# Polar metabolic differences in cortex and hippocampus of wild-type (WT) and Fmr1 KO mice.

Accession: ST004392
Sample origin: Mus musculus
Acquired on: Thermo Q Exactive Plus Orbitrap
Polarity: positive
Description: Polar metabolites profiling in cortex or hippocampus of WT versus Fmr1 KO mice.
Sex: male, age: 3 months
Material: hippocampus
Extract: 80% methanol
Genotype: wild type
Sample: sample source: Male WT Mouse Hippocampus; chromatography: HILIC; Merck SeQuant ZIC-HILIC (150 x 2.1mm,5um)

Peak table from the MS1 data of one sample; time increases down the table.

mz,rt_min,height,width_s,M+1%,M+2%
103.753,11.32,9.3e4,19,-,-
983.285,11.32,9.3e4,17,-,-
144.138,11.32,8.9e4,67,-,-
933.497,11.34,6.5e5,28,-,-
148.060,11.34,6.0e5,6,-,-
884.893,11.34,5.7e5,26,-,-
934.164,11.34,4.3e5,26,-,-
90.055,11.34,3.8e5,6,-,-
932.941,11.34,3.1e5,29,-,-
883.736,11.34,2.3e5,13,-,-
986.055,11.34,2.1e5,13,-,-
934.719,11.34,2.0e5,9,-,-
935.107,11.34,2.0e5,17,-,-
985.228,11.34,1.9e5,7,-,-
97.992,11.34,1.6e5,36,-,-
985.935,11.34,1.6e5,16,-,-
800.618,11.34,1.4e5,15,-,-
988.057,11.34,1.4e5,17,-,-
991.290,11.34,1.4e5,19,-,-
931.553,11.34,1.4e5,15,-,-
933.273,11.34,1.3e5,23,-,-
984.290,11.34,1.2e5,10,-,-
886.891,11.34,1.0e5,17,-,-
840.200,11.34,1.0e5,7,-,-
233.149,11.34,9.9e4,17,-,-
887.052,11.34,9.5e4,23,-,-
882.207,11.34,8.8e4,22,-,-
103.740,11.34,8.1e4,22,-,-
934.940,11.36,2.7e5,9,-,-
606.084,11.36,2.5e5,17,-,-
935.996,11.36,2.1e5,17,-,-
989.760,11.36,1.7e5,34,-,-
527.034,11.36,1.4e5,19,-,-
887.103,11.36,1.4e5,19,-,-
990.172,11.36,1.4e5,20,-,-
991.054,11.36,1.3e5,17,-,-
486.063,11.36,1.2e5,17,-,-
990.818,11.36,1.2e5,13,-,-
883.998,11.36,1.1e5,6,-,-
930.665,11.36,8.8e4,16,152,-
932.720,11.39,2.9e5,22,-,-
987.347,11.39,2.0e5,19,-,-
989.230,11.39,1.5e5,35,-,-
800.334,11.39,1.3e5,7,-,-
205.086,11.39,6.0e4,7,-,-
932.662,11.41,3.0e5,4,-,-
840.650,11.41,2.9e5,9,-,-
883.789,11.41,2.4e5,23,-,-
987.877,11.41,2.2e5,16,-,-
932.608,11.41,2.1e5,22,-,-
934.330,11.41,1.7e5,29,-,-
369.249,11.41,7.1e4,10,-,-
840.449,11.44,4.1e5,20,-,-
218.150,11.44,2.4e5,22,-,-
884.315,11.44,1.3e5,13,-,-
191.139,11.46,3.0e5,13,-,-
840.699,11.46,2.2e5,4,-,-
115.087,11.49,2.7e5,20,-,-
330.073,11.49,2.2e5,106,-,-
989.878,11.49,2.0e5,7,-,-
133.097,11.51,7.2e5,22,-,-
672.666,11.51,6.1e5,15,-,-
672.121,11.51,3.9e5,7,-,-
765.516,11.51,2.7e5,22,-,-
716.741,11.51,2.3e5,6,-,-
932.553,11.51,1.8e5,10,-,-
715.869,11.53,4.7e5,15,-,-
715.450,11.53,4.0e5,12,-,-
821.998,11.53,3.6e5,22,-,-
739.363,11.53,3.1e5,15,-,-
764.654,11.53,2.4e5,13,-,-
672.150,11.53,2.0e5,13,-,-
715.547,11.53,1.9e5,19,-,-
765.446,11.56,5.8e5,15,-,-
739.932,11.56,5.6e5,16,-,-
821.887,11.56,4.8e5,19,-,-
964.691,11.56,4.6e5,13,-,-
672.788,11.56,4.5e5,12,-,-
792.461,11.56,4.2e5,15,-,-
792.533,11.56,4.0e5,13,-,-
652.823,11.56,3.6e5,10,-,-
887.596,11.56,3.5e5,17,-,-
215.154,11.56,3.2e5,19,-,-
887.677,11.56,2.9e5,20,-,-
739.331,11.56,2.8e5,12,-,-
765.584,11.56,2.8e5,10,-,-
964.776,11.56,2.8e5,9,-,-
887.516,11.56,2.7e5,17,-,-
693.469,11.56,2.7e5,17,-,-
740.631,11.56,2.5e5,12,-,-
740.597,11.56,2.2e5,9,-,-
924.412,11.56,2.1e5,23,-,-
715.766,11.56,2.0e5,16,-,-
653.119,11.56,1.5e5,12,-,-
276.155,11.56,1.4e5,13,-,-
673.423,11.56,1.4e5,9,-,-
693.624,11.58,7.5e5,13,-,-
693.593,11.58,7.4e5,10,-,-
739.765,11.58,7.4e5,10,-,-
693.781,11.58,6.3e5,15,-,-
693.655,11.58,6.1e5,12,-,-
765.481,11.58,5.7e5,19,-,-
765.378,11.58,5.7e5,13,-,-
853.460,11.58,5.6e5,7,-,-
792.713,11.58,5.4e5,17,-,-
715.515,11.58,5.1e5,10,-,-
765.412,11.58,4.6e5,17,-,-
740.033,11.58,4.1e5,29,-,-
652.912,11.58,4.0e5,16,-,-
672.515,11.58,3.9e5,10,-,-
853.535,11.58,3.8e5,10,-,-
822.034,11.58,3.7e5,17,-,-
652.882,11.58,3.4e5,16,-,-
887.437,11.58,2.9e5,10,-,-
792.497,11.58,2.9e5,17,-,-
964.646,11.58,2.9e5,10,-,-
764.618,11.58,2.9e5,16,-,-
887.556,11.58,2.8e5,17,-,-
964.906,11.58,2.6e5,10,-,-
924.788,11.58,2.5e5,15,-,-
692.998,11.58,1.9e5,7,120,-
924.536,11.58,1.9e5,7,-,-
693.749,11.61,7.5e5,20,-,-
739.965,11.61,7.4e5,10,-,-
765.239,11.61,7.1e5,9,-,-
739.899,11.61,7.0e5,15,-,-
715.934,11.61,6.7e5,16,-,-
716.064,11.61,6.5e5,10,-,-
821.959,11.61,5.4e5,9,-,-
672.636,11.61,5.4e5,20,-,-
792.783,11.61,5.3e5,9,-,-
765.204,11.61,4.8e5,12,-,-
765.169,11.61,4.6e5,13,-,-
792.568,11.61,4.3e5,20,-,-
821.849,11.61,4.1e5,10,-,-
740.066,11.61,3.9e5,10,-,-
739.999,11.61,3.8e5,19,-,-
853.574,11.61,3.4e5,16,-,-
853.381,11.61,3.1e5,15,-,-
964.822,11.61,2.8e5,17,-,-
764.586,11.61,2.2e5,17,-,-
821.774,11.61,2.0e5,12,144,-
672.059,11.61,1.9e5,26,-,-
653.087,11.61,1.1e5,13,-,-
765.308,11.63,5.2e5,19,-,-
792.749,11.63,4.5e5,13,-,-
693.530,11.63,4.0e5,17,-,-
672.606,11.63,3.9e5,12,-,-
715.835,11.63,3.9e5,12,-,-
792.677,11.63,3.9e5,16,-,-
634.343,11.63,3.3e5,20,-,-
672.818,11.63,3.3e5,16,-,-
768.169,11.63,3.0e5,9,-,-
887.636,11.63,2.3e5,17,-,-
672.543,11.63,2.2e5,25,-,-
792.426,11.63,2.2e5,15,-,-
764.755,11.63,2.0e5,20,-,-
765.067,11.63,1.8e5,12,-,-
715.614,11.63,1.6e5,13,-,-
764.792,11.63,1.6e5,12,-,-
792.605,11.66,5.8e5,15,-,-
821.811,11.66,5.8e5,16,-,-
821.923,11.66,5.6e5,16,-,-
672.758,11.66,5.2e5,16,-,-
693.813,11.66,4.7e5,15,-,-
716.161,11.66,4.0e5,16,-,-
718.611,11.66,4.0e5,13,-,-
696.091,11.66,3.0e5,10,-,-
693.498,11.66,2.9e5,22,-,-
768.101,11.66,2.6e5,17,-,-
693.907,11.66,1.8e5,22,-,-
964.557,11.66,1.7e5,25,-,-
716.096,11.68,5.3e5,22,-,-
739.698,11.68,5.0e5,15,-,-
716.128,11.68,4.5e5,17,-,-
672.848,11.68,3.1e5,9,-,-
792.855,11.68,2.9e5,17,-,-
718.676,11.68,2.8e5,10,-,-
742.598,11.68,2.7e5,15,-,-
696.217,11.68,2.7e5,16,-,-
652.853,11.68,2.7e5,23,-,-
964.602,11.68,2.5e5,13,-,-
341.003,11.70,6.6e5,23,-,-
853.612,11.70,3.9e5,19,-,-
696.184,11.70,2.4e5,12,-,-
932.774,11.70,2.3e5,10,-,-
768.067,11.70,2.0e5,16,-,-
362.985,11.70,1.8e5,23,-,-
742.701,11.70,1.6e5,12,-,-
693.153,11.73,3.9e5,23,-,-
768.135,11.73,3.3e5,7,-,-
693.843,11.73,3.1e5,25,-,-
768.206,11.73,1.9e5,13,-,-
406.145,11.73,1.4e5,10,-,-
742.563,11.75,2.7e5,16,-,-
924.619,11.75,2.6e5,17,-,-
742.432,11.75,2.6e5,19,-,-
742.397,11.75,2.1e5,7,-,-
693.875,11.75,1.9e5,19,-,-
853.652,11.75,1.9e5,19,-,-
